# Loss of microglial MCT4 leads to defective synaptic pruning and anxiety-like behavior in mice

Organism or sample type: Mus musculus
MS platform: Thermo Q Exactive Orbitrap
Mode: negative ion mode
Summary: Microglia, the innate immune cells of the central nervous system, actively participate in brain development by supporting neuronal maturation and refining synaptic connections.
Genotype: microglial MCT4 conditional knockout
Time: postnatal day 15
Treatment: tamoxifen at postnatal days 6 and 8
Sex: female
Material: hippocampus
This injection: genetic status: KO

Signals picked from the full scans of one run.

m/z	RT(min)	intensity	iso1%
153.054	0.06	3.4e3	-
143.914	0.07	2.4e3	-
284.990	0.08	4.4e3	-
208.903	0.08	3.8e3	-
165.018	0.08	3.0e3	-
222.914	0.08	2.4e3	-
92.024	0.09	7.5e4	-
85.003	0.09	6.0e4	-
157.068	0.09	4.1e3	-
99.970	0.09	2.4e3	-
190.929	0.10	2.5e3	-
265.896	0.11	2.7e3	-
172.141	0.12	4.2e3	-
124.006	0.12	3.8e3	-
164.956	0.12	3.5e3	-
118.950	0.12	3.0e3	-
154.050	0.12	3.0e3	-
194.896	0.12	2.7e3	-
176.933	0.13	3.2e3	-
168.027	0.13	3.1e3	-
158.949	0.13	2.5e3	-
113.987	0.13	3.4e3	-
180.077	0.13	3.1e3	-
173.081	0.13	3.0e3	-
278.908	0.13	3.0e3	-
247.886	0.13	2.9e3	-
170.081	0.13	2.6e3	-
214.939	0.15	3.1e3	-
307.907	0.16	3.0e3	-
92.024	0.18	6.7e4	-
95.979	0.18	6.7e4	-
116.923	0.18	7.1e3	-
184.895	0.18	2.9e3	-
222.961	0.18	3.2e3	-
100.998	0.19	4.9e4	-
274.883	0.19	3.2e3	-
162.099	0.20	3.1e3	-
112.986	0.20	2.2e3	-
209.003	0.21	2.4e3	-
192.928	0.23	4.0e3	-
